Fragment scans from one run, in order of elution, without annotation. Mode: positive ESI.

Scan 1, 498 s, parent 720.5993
mz,intensity
133.085,1
171.140,2
199.168,1
227.201,20
228.203,2
255.233,19
256.235,2
283.263,2
283.282,2
299.263,1
309.276,2
311.302,2
395.388,2
720.599,100

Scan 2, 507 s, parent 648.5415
mz,intensity
199.168,4
227.200,86
228.204,12
255.231,100
256.236,12
283.265,3
648.540,10

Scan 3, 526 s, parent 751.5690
mz,intensity
227.201,5
228.204,2
255.231,2
256.240,1
283.262,3
284.266,1
309.280,1
310.282,1
311.294,1
747.629,1
748.538,1
748.632,23
749.632,12
751.569,100

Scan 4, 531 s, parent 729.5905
mz,intensity
81.069,4
227.201,100
228.203,21
229.211,2
281.246,2
309.280,97
310.282,19
311.296,4
441.359,3
725.562,14
726.556,45
727.565,12

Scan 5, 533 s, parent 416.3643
mz,intensity
123.081,5
135.080,3
149.098,2
150.067,9
151.075,80
152.081,9
163.075,2
165.090,3
177.091,11
178.097,2
191.107,17
192.107,3
205.125,7
416.365,100

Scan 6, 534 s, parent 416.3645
mz,intensity
95.087,3
122.071,4
123.079,6
135.080,3
137.060,3
150.066,11
151.075,100
152.080,8
165.091,3
177.090,9
191.105,21
192.111,3
205.120,5
416.364,90

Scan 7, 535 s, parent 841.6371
mz,intensity
227.199,2
228.204,1
255.232,7
256.235,3
283.263,5
284.267,3
285.273,1
311.292,1
312.296,1
585.392,1
837.687,3
838.694,1
841.639,100

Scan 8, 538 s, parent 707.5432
mz,intensity
227.201,2
228.206,1
255.228,1
310.277,1
322.161,1
425.285,1
579.980,1
704.549,1
704.607,2
705.553,1
705.621,1
707.544,100

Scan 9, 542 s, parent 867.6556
mz,intensity
98.985,1
227.198,3
255.231,8
256.236,7
283.263,4
307.269,2
309.279,6
310.281,3
311.293,3
863.713,3
864.711,9
865.646,1
865.718,5
867.654,100

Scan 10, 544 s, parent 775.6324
mz,intensity
227.201,43
228.203,8
255.232,91
256.235,16
283.263,100
284.266,20
311.295,39
312.298,6
693.991,2

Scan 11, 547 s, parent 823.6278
mz,intensity
227.201,3
255.231,5
256.233,1
283.265,2
284.264,1
309.279,3
310.282,2
311.292,2
312.300,1
819.680,1
820.689,35
821.693,16
823.628,100

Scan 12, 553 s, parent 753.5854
mz,intensity
133.102,1
147.102,1
150.136,1
190.097,1
228.199,1
255.235,2
283.262,1
284.334,1
323.255,1
388.288,1
574.497,1
579.591,1
749.096,1
753.586,100

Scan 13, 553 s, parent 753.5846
mz,intensity
227.203,1
255.235,2
283.253,1
309.276,1
311.290,1
751.492,1
753.585,100

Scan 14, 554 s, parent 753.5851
mz,intensity
255.227,1
283.264,1
284.266,1
309.281,1
751.484,1
753.585,100

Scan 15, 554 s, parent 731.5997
mz,intensity
227.201,41
228.206,7
255.232,100
256.234,8
283.263,70
284.267,17
311.294,51
312.299,11

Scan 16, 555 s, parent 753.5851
mz,intensity
255.231,1
283.265,1
309.276,1
311.295,1
753.585,100

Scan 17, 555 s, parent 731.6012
mz,intensity
227.201,63
228.202,6
255.231,98
256.235,19
283.263,100
284.266,18
311.295,56
312.298,17

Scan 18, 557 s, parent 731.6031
mz,intensity
227.200,100
228.205,11
255.231,80
256.236,13
283.263,76
284.266,16
311.294,76
312.297,19
687.453,2

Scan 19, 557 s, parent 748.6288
mz,intensity
227.200,78
228.203,14
255.232,84
256.231,18
283.263,100
284.266,8
311.254,6
311.295,71
312.274,4
312.298,10
495.266,6
497.345,8
663.451,6
748.629,51

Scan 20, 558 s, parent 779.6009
mz,intensity
227.200,2
255.231,2
256.236,1
283.265,2
309.279,2
310.277,2
311.292,3
312.300,1
429.946,1
693.993,3
736.038,1
776.661,11
777.662,4
779.601,100

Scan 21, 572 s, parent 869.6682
mz,intensity
233.179,1
255.229,2
283.231,1
283.265,5
284.261,2
285.264,1
309.283,3
312.306,1
585.391,1
849.386,1
855.993,1
865.717,3
866.717,2
869.669,100

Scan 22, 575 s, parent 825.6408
mz,intensity
227.201,1
255.235,1
283.264,4
284.268,3
311.295,1
312.302,1
564.395,1
569.411,1
821.540,1
821.696,1
822.712,1
823.093,1
823.215,1
825.642,100

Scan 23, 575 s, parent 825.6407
mz,intensity
256.226,1
283.264,4
284.266,2
285.267,1
569.394,1
810.590,1
821.694,1
822.691,1
825.640,100

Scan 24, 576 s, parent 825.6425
mz,intensity
283.257,2
284.264,2
285.110,1
309.280,2
610.465,1
768.630,1
804.649,1
821.696,1
822.661,1
822.694,1
824.035,1
825.641,100

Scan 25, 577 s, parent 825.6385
mz,intensity
283.260,3
284.262,1
821.695,2
825.642,100

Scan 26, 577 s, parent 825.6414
mz,intensity
283.261,3
284.265,1
285.272,1
569.407,1
821.696,1
822.701,1
825.642,100

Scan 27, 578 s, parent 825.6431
mz,intensity
283.260,2
284.268,2
309.275,1
569.411,1
821.694,1
825.643,100

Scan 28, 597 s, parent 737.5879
mz,intensity
283.260,3
309.258,1
309.291,1
313.207,1
313.275,1
539.528,1
541.717,1
666.575,1
681.456,1
690.442,1
735.461,5
737.590,100

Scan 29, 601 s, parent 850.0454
mz,intensity
175.987,4
212.911,5
227.924,5
245.937,13
246.923,8
248.919,4
254.967,5
299.930,13
315.941,5
431.942,5
675.984,10
807.999,100
809.004,16
850.052,17

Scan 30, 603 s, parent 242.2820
mz,intensity
85.103,17
242.282,100

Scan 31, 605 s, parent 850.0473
mz,intensity
234.964,5
243.943,5
245.937,12
246.924,10
248.916,6
282.281,9
471.960,4
655.969,5
675.982,7
676.989,4
693.997,5
808.002,100
809.006,13
850.045,14

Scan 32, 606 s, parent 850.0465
mz,intensity
212.914,6
243.940,11
245.937,15
246.922,5
247.931,5
248.919,5
283.264,5
299.260,5
675.980,10
684.649,9
685.654,5
807.999,100
808.999,13
850.046,12

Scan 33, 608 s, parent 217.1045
mz,intensity
110.081,11
176.102,8
201.124,9
217.105,100

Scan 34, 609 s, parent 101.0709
mz,intensity
100.110,25
101.072,100

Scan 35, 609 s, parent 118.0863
mz,intensity
96.009,11
118.086,100

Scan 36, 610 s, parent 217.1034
mz,intensity
80.947,12
96.082,9
126.964,11
194.926,7
217.101,100

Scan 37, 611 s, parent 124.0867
mz,intensity
122.969,1
123.092,20
123.964,5
124.086,100

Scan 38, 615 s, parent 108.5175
mz,intensity
74.939,19
89.001,23
96.010,53
97.009,100
97.948,23
98.011,33
98.949,14
99.950,22
100.015,14
105.015,21
106.013,65

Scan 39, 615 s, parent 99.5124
mz,intensity
74.937,4
77.998,3
87.007,10
88.005,25
88.025,3
89.951,3
92.949,4
96.012,10
97.010,100
97.105,4
98.006,10

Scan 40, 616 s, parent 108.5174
mz,intensity
84.016,17
95.029,14
96.009,14
96.990,11
97.008,75
97.028,17
97.934,7
97.950,11
98.013,13
104.019,11
104.037,14
106.016,100
107.015,18

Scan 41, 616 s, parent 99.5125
mz,intensity
74.936,3
78.999,3
84.943,3
87.004,7
88.004,21
88.023,4
92.947,3
96.010,14
97.010,100
98.011,7

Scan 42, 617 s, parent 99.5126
mz,intensity
87.005,18
88.005,21
89.000,5
91.118,3
96.010,19
97.010,100
98.009,6

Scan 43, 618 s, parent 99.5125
mz,intensity
78.999,4
86.977,2
87.003,30
88.004,29
89.004,3
90.947,4
96.009,49
97.010,100
98.008,8

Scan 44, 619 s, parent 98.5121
mz,intensity
79.017,3
84.950,2
86.006,14
86.020,5
87.004,53
88.004,7
93.008,4
93.107,4
95.011,27
96.009,100
96.042,7
96.970,3
97.009,29

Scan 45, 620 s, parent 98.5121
mz,intensity
77.996,2
86.006,2
87.005,63
88.007,4
88.023,5
90.945,3
95.011,6
95.034,3
96.009,100
97.010,18

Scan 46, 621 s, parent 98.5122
mz,intensity
74.953,3
77.998,4
86.009,3
87.004,67
88.025,5
90.947,9
93.916,2
96.009,100
96.132,3
97.006,4

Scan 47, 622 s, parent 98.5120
mz,intensity
77.999,7
86.007,4
86.055,7
87.004,61
88.003,6
88.026,10
88.951,4
90.949,9
95.012,12
95.030,7
96.008,100
96.061,4

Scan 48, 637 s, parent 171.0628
mz,intensity
104.975,16
107.950,37
112.953,14
113.963,15
130.966,15
131.951,15
138.957,15
143.996,16
146.971,21
148.976,60
154.082,15
158.968,24
159.978,24
171.062,100

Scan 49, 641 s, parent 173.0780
mz,intensity
85.945,8
89.939,9
90.904,15
107.950,13
125.963,21
130.967,22
143.999,7
148.978,100
149.941,19
150.014,43
155.973,12
161.854,7
163.015,6
173.079,96

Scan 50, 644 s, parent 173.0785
mz,intensity
81.069,9
89.941,8
103.955,8
108.915,6
112.955,6
125.965,8
128.987,6
130.971,6
132.959,7
148.973,11
149.941,29
150.015,38
167.949,11
173.077,100

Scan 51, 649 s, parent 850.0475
mz,intensity
175.990,4
234.965,4
245.935,11
246.920,10
247.931,5
451.950,5
543.955,5
563.970,6
655.988,8
675.979,16
807.891,4
808.000,100
809.010,23
850.047,13

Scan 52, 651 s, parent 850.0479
mz,intensity
236.959,4
245.935,13
246.923,6
247.930,4
248.917,3
431.917,3
451.954,3
523.929,3
563.965,6
655.968,6
675.980,10
808.002,100
809.000,12
810.022,4

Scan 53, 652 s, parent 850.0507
mz,intensity
227.930,6
243.940,7
245.935,18
246.919,6
247.915,5
266.923,5
299.923,6
543.960,8
563.960,6
675.978,11
693.993,5
807.997,100
809.003,22
850.038,19

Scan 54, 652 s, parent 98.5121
mz,intensity
78.000,13
86.007,5
87.004,89
88.951,4
90.947,16
94.990,4
95.011,19
95.120,2
96.010,100

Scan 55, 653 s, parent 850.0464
mz,intensity
183.953,4
244.930,4
245.940,13
246.919,5
247.932,4
299.923,8
431.943,6
655.973,5
675.977,18
693.990,8
764.457,4
807.998,100
809.006,26
850.046,31

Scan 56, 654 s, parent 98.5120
mz,intensity
74.956,4
87.005,40
87.079,4
88.933,3
90.946,12
94.129,4
95.011,5
96.010,100
96.117,9

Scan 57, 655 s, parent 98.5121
mz,intensity
86.007,25
87.004,63
89.940,6
90.946,15
95.013,19
95.930,3
95.972,4
96.009,100
96.120,3
96.135,3

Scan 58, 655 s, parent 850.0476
mz,intensity
182.971,7
227.926,6
236.958,5
245.939,14
248.919,5
299.927,8
319.932,6
320.920,5
339.931,5
675.984,16
808.002,100
809.004,23
810.010,7
850.046,11

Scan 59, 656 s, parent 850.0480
mz,intensity
185.950,5
243.942,3
245.931,11
246.924,5
317.932,5
543.951,5
563.961,7
635.973,4
655.978,4
675.980,10
676.987,4
808.001,100
808.994,16
850.042,5

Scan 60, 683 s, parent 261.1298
mz,intensity
122.090,11
132.931,8
166.975,3
184.985,5
190.125,11
199.175,8
239.129,7
239.884,6
239.988,5
261.129,100

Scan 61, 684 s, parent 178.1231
mz,intensity
91.054,5
103.037,11
133.972,14
133.992,16
135.947,14
144.062,16
146.959,27
158.941,15
169.040,8
174.972,11
178.124,100

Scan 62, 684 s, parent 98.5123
mz,intensity
80.974,5
86.004,6
87.004,44
87.032,9
87.073,6
87.119,5
90.948,10
95.010,8
96.010,100

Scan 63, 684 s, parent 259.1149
mz,intensity
106.977,7
118.093,4
137.097,7
156.065,10
171.035,10
188.945,14
195.039,10
225.883,7
226.887,9
235.915,7
256.992,9
259.117,100

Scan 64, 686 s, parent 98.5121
mz,intensity
86.009,9
86.039,3
87.005,100
87.037,7
90.947,5
95.011,18
96.011,89

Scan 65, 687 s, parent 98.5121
mz,intensity
78.001,8
86.006,7
87.005,58
90.947,7
95.009,8
96.009,100
97.008,8

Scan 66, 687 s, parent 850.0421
mz,intensity
185.949,6
243.941,8
245.939,10
246.920,7
299.930,6
319.937,5
411.941,6
563.971,7
635.978,4
655.973,7
675.988,11
808.001,100
809.000,18
850.033,6

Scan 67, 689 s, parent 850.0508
mz,intensity
175.990,3
183.953,3
243.943,6
245.938,6
299.933,2
319.937,2
543.965,3
563.962,3
655.987,4
675.989,7
808.001,100
808.998,17
810.006,3
850.051,12

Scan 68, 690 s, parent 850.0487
mz,intensity
175.986,5
245.938,12
246.921,11
248.919,4
320.912,5
359.949,3
451.965,4
563.977,7
675.985,10
693.993,6
695.987,4
808.001,100
809.001,15
850.046,10

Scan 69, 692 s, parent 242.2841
mz,intensity
122.073,10
148.981,10
179.001,10
233.923,7
242.285,100

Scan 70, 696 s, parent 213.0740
mz,intensity
97.066,18
131.932,11
149.936,13
188.931,18
193.159,14
193.929,10
195.126,18
195.980,14
213.075,100

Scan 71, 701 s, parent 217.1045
mz,intensity
155.982,5
215.088,7
217.104,100

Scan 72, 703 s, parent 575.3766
mz,intensity
87.039,3
107.088,3
117.093,4
149.137,3
185.139,5
355.008,4
375.200,3
388.348,3
419.241,4
485.054,3
543.319,3
573.359,8
573.418,5
575.377,100

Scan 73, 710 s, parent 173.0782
mz,intensity
113.064,13
119.950,16
173.078,100

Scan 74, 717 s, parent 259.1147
mz,intensity
165.051,4
199.094,6
240.245,6
240.267,12
253.911,5
259.117,100

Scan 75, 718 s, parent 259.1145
mz,intensity
131.079,5
225.889,10
257.253,5
259.113,100

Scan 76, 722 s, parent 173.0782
mz,intensity
95.084,13
125.960,5
173.077,100

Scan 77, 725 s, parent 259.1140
mz,intensity
100.087,14
217.081,7
259.118,100

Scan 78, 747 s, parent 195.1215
mz,intensity
107.050,23
107.065,16
133.083,38
134.091,21
135.043,63
195.120,100

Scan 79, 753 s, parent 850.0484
mz,intensity
175.989,4
183.954,4
236.951,4
245.939,13
246.918,6
254.972,5
317.940,5
523.955,5
583.979,4
655.958,4
675.983,8
808.002,100
809.003,23
850.044,12

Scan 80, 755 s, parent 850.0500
mz,intensity
227.923,6
234.966,4
243.942,5
245.937,7
246.921,9
299.924,4
359.945,4
431.954,3
675.980,21
694.001,4
807.999,100
809.003,23
810.020,4
850.049,11

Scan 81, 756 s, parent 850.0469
mz,intensity
175.989,7
243.939,4
245.936,14
246.919,9
248.915,3
451.951,6
563.979,6
675.975,16
791.007,3
807.912,4
807.998,100
809.004,25
810.014,6
850.054,9

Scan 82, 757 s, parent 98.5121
mz,intensity
77.000,8
86.959,6
87.004,92
90.945,20
95.011,10
95.069,2
96.008,100

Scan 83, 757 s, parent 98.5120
mz,intensity
86.005,12
87.005,27
88.953,4
90.953,7
96.009,100

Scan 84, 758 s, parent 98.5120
mz,intensity
86.007,11
87.005,44
90.953,6
95.011,5
96.009,100

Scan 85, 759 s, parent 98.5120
mz,intensity
86.005,4
87.004,38
87.029,4
90.944,6
96.010,100

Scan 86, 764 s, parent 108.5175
mz,intensity
85.006,14
86.007,32
87.004,100
94.997,11
95.013,17
96.010,82
97.012,19
98.016,31
105.015,13
106.016,50

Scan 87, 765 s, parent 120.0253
mz,intensity
74.930,16
78.934,24
85.006,34
94.945,13
96.946,32
97.017,100
103.953,16
108.012,17
109.010,7
115.960,10

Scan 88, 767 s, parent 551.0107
mz,intensity
95.010,38
115.962,79
133.971,67
151.980,29
245.938,26
246.922,22
247.931,50
471.989,22
480.988,45
526.993,41
527.993,86
537.000,100
537.497,21
537.997,52

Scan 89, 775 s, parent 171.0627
mz,intensity
90.894,7
97.008,12
108.914,10
114.971,7
120.026,12
131.930,6
137.012,7
148.016,8
148.974,8
154.082,9
169.082,10
171.063,100

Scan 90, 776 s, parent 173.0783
mz,intensity
88.016,6
99.007,7
103.955,12
134.982,10
143.996,7
148.974,18
149.940,27
150.015,62
151.918,6
154.964,6
155.972,10
167.955,8
168.030,6
173.077,100

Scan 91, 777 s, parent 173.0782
mz,intensity
84.958,11
104.009,8
122.018,16
130.966,7
131.925,11
141.962,6
148.975,12
149.939,20
150.010,29
150.940,7
155.002,6
162.074,6
167.951,9
173.080,100

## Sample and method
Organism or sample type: Homo sapiens
Acquired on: maXis
Extract: 90% ethanol
Material: feces (swab extract)
Dataset: AMG 500 09202016
Keywords: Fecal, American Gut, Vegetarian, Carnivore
